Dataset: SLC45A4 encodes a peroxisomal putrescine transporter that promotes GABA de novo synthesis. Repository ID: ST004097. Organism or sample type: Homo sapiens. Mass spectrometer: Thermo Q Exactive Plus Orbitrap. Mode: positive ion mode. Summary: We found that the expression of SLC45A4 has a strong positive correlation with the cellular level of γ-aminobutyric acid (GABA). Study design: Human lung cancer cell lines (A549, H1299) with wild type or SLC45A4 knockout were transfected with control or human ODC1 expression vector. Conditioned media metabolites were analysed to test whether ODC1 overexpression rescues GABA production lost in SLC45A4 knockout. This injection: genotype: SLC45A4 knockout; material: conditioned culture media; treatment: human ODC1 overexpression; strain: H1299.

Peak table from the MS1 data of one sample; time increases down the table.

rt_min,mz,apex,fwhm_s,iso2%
16.21,211.096,8.3e4,4,-
16.21,395.239,4.7e4,7,-
16.23,139.076,4.6e4,10,-
16.24,149.081,1.1e5,160,-
16.24,186.953,8.2e4,178,-
16.24,451.288,5.2e4,3,-
16.24,503.330,5.1e4,10,-
16.25,115.076,8.3e4,176,-
16.25,143.082,4.7e4,7,-
16.26,220.926,1.5e5,126,-
16.26,228.160,4.9e4,8,-
16.26,340.249,2.9e5,156,-
16.26,240.108,4.6e4,15,-
16.27,166.086,1.3e5,457,-
16.27,211.097,8.2e4,10,-
16.27,448.276,4.7e4,13,-
16.27,187.144,4.5e4,14,-
16.27,177.112,8.1e4,362,-
16.27,153.091,6.7e4,158,-
16.31,143.082,4.5e4,21,-
16.31,176.092,4.6e4,11,-
16.32,344.207,6.8e4,92,-
16.32,261.131,4.5e4,13,-
16.33,341.252,7.0e4,150,-
16.33,429.275,5.3e4,8,-
16.33,160.062,5.4e4,75,-
16.33,302.197,5.3e4,95,-
16.34,146.980,2.2e5,205,-
16.34,242.175,1.2e5,167,-
16.34,351.178,6.0e4,117,-
16.34,503.330,4.9e4,2,-
16.34,214.180,4.7e4,10,-
16.34,216.160,4.7e4,34,-
16.34,328.212,7.1e4,100,-
16.34,182.082,4.5e4,12,-
16.36,207.159,4.8e4,38,-
16.36,196.133,4.5e4,3,-
16.38,111.067,4.6e4,6,-
16.40,503.330,5.0e4,5,-
16.40,230.917,5.0e4,7,-
16.40,250.058,4.6e4,4,-
16.41,236.149,4.9e4,11,-
16.43,205.107,4.9e4,8,-
16.43,142.939,5.0e4,21,-
16.44,123.117,4.6e4,20,-
16.44,173.080,4.5e4,8,-
16.45,107.071,1.1e5,244,-
16.45,139.076,4.6e4,29,-
16.45,143.118,4.5e4,4,-
16.46,280.163,1.9e5,176,-
16.46,415.780,5.3e4,16,-
16.46,213.160,4.6e4,34,-
16.46,437.793,4.6e4,6,-
16.46,237.164,4.5e4,32,-
16.46,222.170,4.7e4,7,-
16.48,131.086,1.1e5,322,-
16.48,169.086,8.0e4,107,-
16.48,114.055,4.6e4,9,-
16.49,163.112,9.8e4,181,-
16.49,227.128,7.5e4,113,-
16.49,184.133,7.2e4,427,-
16.49,473.302,5.5e4,8,-
16.49,119.086,8.2e4,151,-
16.50,97.040,1.6e5,354,-
16.50,262.165,6.4e4,150,-
16.50,503.330,5.8e4,52,-
16.50,266.124,4.6e4,4,-
16.51,280.175,5.4e4,73,-
16.51,451.289,5.2e4,22,-
16.51,184.118,9.7e4,137,-
16.51,211.097,8.1e4,7,-
16.51,191.092,4.7e4,12,-
16.52,202.144,8.5e4,159,-
16.52,109.102,5.2e4,53,-
16.53,180.160,4.9e4,34,-
16.53,176.092,4.8e4,13,-
16.53,240.108,4.5e4,13,-
16.53,175.108,8.1e4,128,-
16.53,724.469,5.3e4,121,-
16.53,194.139,4.9e4,9,-
16.53,448.276,4.8e4,5,-
16.53,278.212,4.6e4,28,-
16.53,258.170,4.5e4,2,-
16.54,101.035,8.8e4,130,-
16.54,211.096,7.8e4,2,-
16.54,162.113,5.0e4,23,-
16.54,284.185,4.7e4,28,-
16.54,234.134,2.0e5,168,-
16.54,272.259,5.1e4,33,-
16.55,148.061,4.8e4,46,-
16.56,172.097,9.2e4,187,-
16.56,216.123,4.8e4,21,-
16.56,216.160,4.7e4,4,-
16.56,437.291,1.2e5,160,-
16.57,132.102,3.0e5,318,-
16.57,211.096,8.7e4,2,-
16.57,173.079,4.7e4,3,-
16.57,223.154,1.5e5,322,-
16.57,183.102,1.2e5,153,-
16.57,111.081,8.3e4,138,-
16.57,150.076,6.6e4,150,-
16.57,376.212,4.8e4,10,-
16.58,244.191,1.8e5,164,-
16.58,174.113,1.2e5,161,-
16.58,209.129,8.9e4,285,-
16.59,175.119,5.0e4,5,-
16.59,252.189,4.7e4,26,-
16.60,185.118,6.7e4,152,-
16.60,198.113,6.2e4,211,-
16.60,200.989,5.2e4,41,-
16.61,173.081,4.5e4,3,-
16.62,142.086,5.6e4,173,-
16.63,414.270,5.1e4,29,-
16.63,240.884,4.6e4,19,-
16.63,171.102,7.6e4,138,-
16.64,152.100,2.0e5,601,-
16.64,211.096,7.8e4,4,-
16.64,112.076,6.7e4,172,-
16.65,172.133,9.3e4,166,-
16.65,288.254,4.8e4,6,-
16.66,218.139,5.7e4,107,-
16.66,184.889,5.1e4,25,-
16.66,131.071,1.8e5,174,-
16.66,210.097,8.7e4,150,-
16.66,155.107,6.4e4,153,-
16.66,261.131,4.7e4,10,-
16.66,98.072,4.5e4,42,-
16.68,123.117,4.8e4,7,-
16.68,255.207,4.6e4,31,-
16.68,226.165,4.5e4,4,-
16.69,211.096,7.2e4,2,-
16.71,213.153,6.3e4,397,-
16.71,169.002,4.9e4,64,-
16.71,141.091,4.8e4,29,-
16.71,437.793,4.7e4,5,-
16.71,123.056,1.9e5,201,-
16.71,192.123,9.2e4,358,-
16.71,168.102,8.8e4,583,-
16.71,414.270,5.6e4,14,-
16.71,606.370,5.1e4,18,-
16.71,186.149,4.8e4,22,-
16.72,186.113,9.8e4,169,-
16.72,211.096,8.3e4,3,-
16.72,680.443,7.6e4,165,-
16.72,276.196,5.9e4,85,-
16.72,256.264,5.1e4,50,-
16.72,168.066,5.0e4,27,-
16.72,213.160,4.7e4,14,-
16.73,271.079,1.7e5,130,-
16.73,476.307,1.5e5,473,-
16.73,429.275,5.9e4,76,-
16.73,415.780,5.6e4,12,-
16.73,376.211,5.1e4,63,-
16.73,187.144,4.7e4,10,-
16.73,207.159,4.6e4,11,-
16.73,247.034,4.5e4,15,-
16.73,198.185,4.9e4,22,-
16.74,162.113,4.7e4,10,-
16.74,407.262,4.7e4,17,-
16.74,446.260,4.5e4,2,-
16.75,216.123,4.7e4,10,-
16.76,210.113,7.8e4,162,-
16.79,95.086,5.3e4,108,-
16.79,166.052,4.7e4,5,-
16.80,211.096,7.0e4,6,-
16.80,183.113,4.8e4,16,-
16.80,103.051,6.6e4,134,-
16.80,197.128,4.9e4,38,-
16.80,176.092,4.5e4,8,-
16.81,198.186,4.6e4,36,-
16.82,120.102,4.6e4,11,-
16.85,89.072,1.4e5,621,-
16.86,75.101,4.7e4,11,-
16.87,211.096,6.5e4,2,-
16.87,97.065,6.6e4,158,-
16.87,179.118,4.7e4,10,-
16.89,109.102,5.5e4,44,-
16.89,407.262,5.1e4,5,-
16.89,219.134,2.2e5,628,-
16.89,170.118,2.0e5,431,-
16.89,114.067,6.4e4,154,-
16.89,437.793,5.1e4,3,-
16.89,395.239,4.8e4,29,-
16.89,446.260,4.8e4,13,-
16.90,208.935,1.1e5,162,-
16.90,156.102,7.9e4,174,-
16.90,211.096,7.0e4,3,-
16.90,259.115,5.6e4,107,-
16.90,142.939,4.9e4,18,-
16.91,178.023,1.8e5,147,-
16.93,202.108,5.1e4,11,-
16.93,99.081,4.7e4,14,-
16.94,267.120,7.3e4,151,-
16.94,166.052,5.1e4,6,-
16.94,266.174,4.9e4,3,-
16.94,395.239,4.7e4,5,-
16.94,239.164,4.7e4,19,-
16.95,504.338,1.3e5,195,-
16.95,372.260,7.3e4,168,-
16.96,211.096,7.4e4,7,-
16.96,327.201,5.2e4,140,-
16.96,201.124,5.0e4,10,-
16.96,520.334,8.8e4,184,-
16.96,197.122,7.1e4,370,-
16.96,433.284,5.5e4,125,-
16.96,206.129,5.0e4,15,-
16.96,162.113,4.7e4,21,-
16.96,105.043,4.7e4,8,-
16.96,278.212,4.7e4,20,-
16.97,360.223,1.5e5,168,-
16.97,147.113,5.1e4,70,-
16.97,281.159,4.7e4,19,-
16.97,169.127,1.0e5,361,-
16.97,131.082,5.1e4,79,-
16.97,231.084,4.6e4,6,-
16.98,211.096,7.4e4,11,-
16.98,451.289,5.2e4,54,-
16.99,246.170,5.5e4,80,-
16.99,407.262,4.7e4,5,-
17.00,261.131,6.2e4,21,-
17.00,210.134,2.7e5,359,-
17.00,415.278,1.3e5,153,-
17.01,230.917,5.2e4,21,-
17.01,371.316,4.7e4,10,-
17.01,183.113,4.5e4,13,-
17.03,73.029,6.6e4,375,-
17.03,225.110,5.3e4,56,-
17.05,158.922,5.5e4,59,-
17.06,437.793,5.2e4,44,-
17.07,135.102,5.3e4,151,-
17.07,139.012,4.7e4,18,-
17.07,125.032,7.7e4,114,-
17.07,211.096,7.6e4,13,-
17.08,316.197,2.2e5,177,-
17.08,133.086,1.9e5,610,-
17.08,415.780,5.0e4,27,-
17.08,459.806,4.9e4,5,-
17.09,111.067,4.6e4,5,-
17.10,213.160,4.6e4,22,-
17.10,446.260,4.6e4,12,-
17.10,119.082,6.2e4,146,-
17.11,197.090,7.5e4,111,-
17.12,371.252,7.7e4,160,-
17.13,200.005,5.0e4,11,-
17.13,175.097,2.8e5,329,-
17.13,194.139,5.2e4,22,-
17.13,197.128,4.6e4,13,-
17.13,395.240,4.6e4,10,-
17.19,211.095,5.0e4,3,-
17.19,193.107,1.2e5,360,-
17.19,230.917,4.8e4,35,-
17.19,199.046,4.6e4,12,-
17.19,249.073,4.5e4,6,-
17.20,222.149,4.7e4,87,-
17.20,241.148,4.7e4,25,-
17.20,562.344,6.4e4,98,-
17.23,393.265,1.2e5,157,-
17.23,139.087,4.7e4,19,-
17.26,407.263,5.1e4,7,-
17.31,211.096,7.2e4,16,-
17.31,200.989,5.6e4,65,-
17.32,432.281,2.4e5,363,-
17.32,240.152,9.4e4,612,-
17.32,183.062,4.9e4,12,-
17.33,415.780,6.0e4,32,-
17.34,150.113,5.0e4,115,-
17.35,211.095,5.9e4,16,-
17.36,142.939,5.0e4,44,-
17.40,351.178,4.6e4,6,-
17.41,345.232,1.1e5,358,-
17.41,186.996,5.7e4,63,-
17.42,280.954,5.9e4,98,-
17.42,267.144,5.4e4,85,-
17.43,446.260,4.6e4,23,-
17.44,503.330,5.4e4,27,-
17.45,84.056,5.2e4,30,-
17.45,173.129,4.8e4,63,-
17.45,335.181,4.7e4,16,-
17.48,189.074,2.3e5,142,-
17.48,606.370,5.2e4,45,-
17.48,139.012,4.7e4,21,-
17.52,166.052,5.2e4,47,-
17.52,241.148,4.6e4,7,-
17.53,636.417,9.5e4,172,-
17.53,404.250,8.5e4,162,-
17.54,255.207,4.7e4,9,-
17.55,134.118,5.3e4,57,-
17.55,231.084,5.2e4,29,-
17.58,211.096,6.1e4,7,-
17.58,98.072,5.0e4,15,-
17.58,201.073,5.6e4,80,-
17.61,184.889,7.5e4,74,-
17.61,158.081,4.7e4,29,-
17.61,592.391,1.1e5,169,-
17.61,459.304,1.1e5,36,-
17.61,448.276,4.5e4,38,-
17.62,241.148,4.5e4,13,-
17.62,196.126,2.9e5,709,-
17.62,228.144,1.3e5,182,-
17.62,548.365,1.2e5,200,-
17.63,272.171,2.2e5,308,-
17.63,116.090,9.4e4,74,-
17.64,212.128,4.8e4,43,-
17.65,159.113,5.6e4,96,-
17.65,222.006,6.0e4,68,-
17.66,120.102,4.8e4,55,-
17.66,75.101,4.6e4,13,-
17.67,211.096,6.0e4,5,-
17.71,218.139,4.6e4,9,-
17.72,211.096,6.5e4,4,-
17.72,255.120,5.4e4,51,-
17.73,179.128,4.7e4,15,-
17.73,395.239,4.7e4,30,-
17.74,261.131,4.8e4,38,-
17.74,280.175,4.7e4,20,-
17.74,200.005,5.0e4,40,-
17.74,438.379,4.7e4,11,-
17.75,460.312,1.3e5,190,-
17.75,240.181,7.5e4,216,-
17.75,370.244,7.0e4,168,-
17.77,399.178,5.8e4,38,-
17.78,278.212,5.8e4,143,-
17.78,272.259,5.5e4,107,-
17.78,250.179,4.7e4,13,-
17.78,311.206,1.8e5,278,-
17.78,302.269,6.8e4,29,-
17.78,344.207,5.3e4,34,-
17.78,301.141,4.9e4,23,-
17.79,267.180,1.3e5,175,-
17.79,228.150,7.3e4,46,-
17.79,225.110,4.9e4,8,-
17.79,286.249,4.8e4,11,-
17.79,406.280,1.5e5,98,-
17.79,282.191,8.5e4,385,-
17.79,240.131,8.5e4,35,-
17.79,227.212,6.9e4,36,-
17.79,373.176,5.3e4,19,-
17.79,376.211,4.9e4,10,-
17.79,154.086,4.5e4,12,-
17.80,416.286,1.1e5,202,-
17.80,355.233,8.8e4,151,-
17.80,392.265,6.9e4,36,-
17.81,264.253,9.2e4,51,-
17.81,276.196,6.2e4,46,-
17.81,180.138,5.4e4,207,-
17.81,127.087,1.3e5,532,-
17.81,211.097,1.1e5,14,-
17.81,257.179,1.0e5,355,-
17.81,230.175,7.7e4,163,-
17.81,182.139,4.6e4,13,-
17.84,246.170,4.7e4,21,-
17.84,123.081,1.0e5,160,-
17.84,402.212,4.5e4,9,-
17.85,154.123,8.7e4,57,-
17.85,318.264,7.3e4,165,-
17.85,284.295,5.6e4,14,-
17.85,229.199,4.9e4,6,-
17.85,283.175,2.0e5,552,-
17.85,304.285,1.5e5,50,-
17.85,256.155,8.6e4,146,-
17.85,247.227,7.4e4,125,-
17.85,282.155,4.8e4,4,-
17.86,89.060,2.4e5,622,-
17.87,150.092,5.9e4,55,-
17.87,109.102,5.2e4,52,-
17.87,211.133,4.7e4,14,-
17.88,169.086,4.8e4,2,-
17.88,226.165,4.8e4,45,-
17.88,182.118,1.8e5,390,-
17.88,214.144,9.1e4,171,-
17.88,120.056,7.3e4,419,-
17.88,414.270,6.9e4,66,-
17.89,393.298,2.8e5,9,-
17.89,230.248,1.4e5,23,-
17.89,413.266,1.0e5,8,-
17.89,238.180,8.0e4,192,-
17.89,416.374,7.5e4,12,-
17.89,244.227,6.9e4,147,-
17.89,151.087,6.5e4,152,-
17.89,180.160,5.5e4,44,-
17.89,143.082,4.5e4,10,-
17.89,163.133,2.0e5,204,-
17.89,233.079,1.0e5,42,-
17.89,180.102,9.6e4,242,-
17.89,289.293,7.5e4,20,-
17.89,449.338,5.1e4,6,-
17.89,107.967,4.7e4,11,-
17.89,194.139,4.7e4,54,-
17.90,261.110,2.4e5,61,-
17.90,237.144,1.0e5,542,-
17.90,429.369,5.1e4,5,-
17.90,214.180,4.9e4,29,-
17.90,191.164,4.6e4,191,-
17.90,126.067,4.5e4,3,-
17.91,239.164,5.0e4,28,-
17.91,240.196,4.6e4,28,-
17.91,110.061,7.4e4,866,-
17.94,384.326,6.1e4,8,-
17.95,210.930,4.6e4,6,-
17.96,227.176,6.3e4,154,-
